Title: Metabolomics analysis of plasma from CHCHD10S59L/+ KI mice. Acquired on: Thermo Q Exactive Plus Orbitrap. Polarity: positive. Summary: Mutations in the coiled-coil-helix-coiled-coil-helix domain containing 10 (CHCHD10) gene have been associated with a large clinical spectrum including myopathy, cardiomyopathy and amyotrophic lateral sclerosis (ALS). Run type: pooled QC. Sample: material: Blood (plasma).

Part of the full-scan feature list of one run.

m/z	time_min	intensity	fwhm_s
144.066	7.20	1.7e6	28
151.116	7.20	6.5e5	2
116.071	7.21	2.4e6	5
746.608	7.21	1.5e6	4
744.593	7.21	1.3e6	3
820.552	7.21	7.4e5	4
174.076	7.21	6.3e5	33
746.571	7.21	1.9e6	4
144.982	7.22	8.4e5	16
745.596	7.22	6.3e5	3
802.597	7.23	3.2e6	11
744.556	7.23	1.7e6	3
747.575	7.23	7.3e5	4
822.566	7.23	7.1e5	6
812.549	7.23	7.1e5	15
150.059	7.24	7.3e5	8
141.959	7.24	8.8e5	18
287.197	7.24	5.3e5	7
86.061	7.24	6.4e5	2
86.097	7.24	6.0e5	2
74.097	7.24	5.8e5	4
76.077	7.25	1.4e6	15
770.511	7.25	1.3e6	4
854.532	7.25	9.0e5	5
838.534	7.26	1.0e6	5
286.177	7.27	1.0e6	17
122.097	7.28	1.0e6	1
112.076	7.28	6.2e5	38
814.563	7.28	3.5e6	11
798.568	7.28	2.8e6	6
730.541	7.28	8.8e5	10
797.557	7.29	5.7e5	6
74.097	7.29	5.3e5	2
796.554	7.31	1.2e6	5
828.542	7.32	1.3e6	10
775.571	7.32	3.1e6	15
74.097	7.33	6.6e5	5
176.011	7.33	6.5e5	6
132.102	7.33	3.4e6	29
188.069	7.33	1.6e6	5
86.909	7.33	4.9e5	2
172.095	7.33	2.5e6	5
151.116	7.33	1.9e6	6
392.797	7.33	1.0e6	8
812.517	7.34	1.3e6	13
770.537	7.34	5.4e5	8
810.503	7.36	3.1e6	8
813.520	7.36	5.9e5	12
794.534	7.36	1.1e6	8
706.541	7.36	6.7e5	5
386.779	7.37	7.7e5	5
379.283	7.39	9.2e5	9
84.912	7.39	2.8e6	11
173.092	7.40	1.6e6	12
86.909	7.40	1.1e6	11
100.076	7.40	7.0e5	13
74.097	7.40	7.0e5	2
115.087	7.40	5.2e5	9
378.782	7.42	1.9e6	10
134.118	7.42	5.1e5	7
86.061	7.44	6.1e5	5
810.532	7.44	5.5e5	6
164.129	7.44	1.7e6	9
786.531	7.46	1.4e6	11
776.579	7.46	1.2e6	19
830.556	7.47	1.2e6	25
856.546	7.47	6.6e5	6
840.578	7.47	5.2e5	7
178.025	7.51	1.5e6	10
162.050	7.51	1.8e6	10
141.959	7.51	8.6e5	11
193.998	7.52	9.5e5	9
802.526	7.52	9.1e5	10
830.520	7.52	6.4e5	10
831.560	7.52	6.0e5	24
826.526	7.52	4.9e5	5
273.218	7.53	1.2e6	9
96.081	7.53	9.5e5	8
321.218	7.54	9.3e5	6
812.546	7.54	2.2e6	10
804.541	7.54	1.8e6	11
568.242	7.54	4.9e5	12
83.061	7.55	1.1e6	22
832.572	7.56	7.2e5	19
567.239	7.56	1.5e6	12
720.484	7.56	7.0e5	8
239.994	7.56	5.6e5	9
793.572	7.56	5.3e5	9
86.061	7.58	6.3e5	19
496.318	7.61	5.5e5	5
141.959	7.61	9.2e5	17
86.097	7.63	2.3e6	9
746.499	7.64	5.7e5	5
732.484	7.65	5.2e5	10
102.092	7.65	8.1e5	14
154.098	7.65	5.3e5	4
692.452	7.69	5.9e5	9
828.543	7.71	1.2e6	9
462.334	7.71	7.2e5	6
500.290	7.71	8.1e5	6
146.981	7.71	5.7e5	12
484.316	7.72	6.0e5	6
708.484	7.73	6.8e5	9
134.118	7.74	1.2e6	9
704.488	7.75	6.2e5	11
84.082	7.77	6.0e5	10
718.468	7.78	8.8e5	9
282.120	7.80	1.9e6	9
144.983	7.80	1.4e6	22
146.981	7.80	6.8e5	14
374.281	7.80	8.0e5	7
245.125	7.81	6.7e5	11
374.209	7.81	5.3e5	7
686.442	7.83	6.0e5	7
704.452	7.83	1.1e6	8
240.102	7.84	1.1e6	5
806.557	7.84	8.0e5	13
276.145	7.87	1.4e6	30
716.428	7.88	2.0e6	8
688.457	7.88	8.6e5	8
86.061	7.89	6.4e5	7
294.155	7.90	1.8e6	32
700.456	7.90	1.4e6	9
74.097	7.90	1.0e6	26
680.452	7.90	1.6e6	6
690.473	7.90	1.0e6	10
160.080	7.93	7.2e5	9
676.457	7.93	2.7e6	10
714.413	7.93	7.2e5	10
83.061	7.94	8.6e5	3
120.102	7.94	6.3e5	6
86.061	7.95	9.1e5	3
58.066	7.95	5.5e5	2
88.076	7.96	1.6e6	46
86.061	7.96	1.2e6	8
194.139	7.96	1.1e6	4
674.442	7.97	9.3e5	6
270.111	7.97	5.9e5	4
85.029	7.97	5.8e5	3
254.137	7.98	7.6e5	4
664.420	7.98	5.8e5	12
58.066	7.99	1.9e6	2
85.029	7.99	5.2e5	2
88.076	7.99	1.5e6	8
104.136	8.00	3.2e6	1
104.085	8.01	7.3e5	3
104.079	8.02	2.7e6	1
83.061	8.03	1.1e6	5
61.041	8.03	7.0e5	69
59.074	8.04	9.3e5	7
313.213	8.05	6.2e5	6
106.114	8.06	1.8e6	6
243.184	8.06	1.3e6	6
245.181	8.06	4.8e5	5
106.112	8.06	3.0e6	10
58.066	8.07	3.6e6	3
112.076	8.07	7.2e5	9
207.207	8.08	1.4e6	6
116.071	8.08	2.9e6	73
203.082	8.09	5.4e5	6
694.468	8.10	1.2e6	13
104.078	8.11	1.3e6	1
59.074	8.12	7.7e5	3
665.459	8.12	5.5e5	9
106.087	8.12	1.9e6	77
104.136	8.13	3.3e6	1
689.401	8.13	9.6e5	7
104.082	8.13	5.0e5	3
664.457	8.14	1.4e6	9
104.079	8.14	2.9e6	3
688.397	8.14	1.9e6	10
104.025	8.14	5.6e5	1
104.192	8.14	4.9e5	3
672.424	8.15	1.2e6	5
662.441	8.15	1.2e6	9
126.092	8.16	7.2e5	5
104.137	8.16	1.0e6	2
143.118	8.16	7.5e5	4
104.071	8.16	5.9e5	2
489.381	8.17	5.3e5	7
692.452	8.19	8.8e5	6
287.197	8.19	5.4e5	5
688.457	8.20	7.4e5	6
94.066	8.20	7.2e5	8
680.452	8.20	6.9e5	7
224.044	8.20	8.0e5	6
525.192	8.20	6.2e5	7
208.070	8.21	8.8e5	6
636.390	8.24	9.9e5	8
318.192	8.24	8.7e5	8
707.471	8.24	5.2e5	8
448.318	8.25	4.9e5	7
706.468	8.26	1.4e6	7
104.071	8.26	1.6e6	8
146.118	8.29	1.0e6	6
224.113	8.30	6.7e5	14
812.675	8.31	1.1e6	7
690.437	8.31	9.5e5	12
688.420	8.31	8.1e5	7
146.981	8.31	7.2e5	16
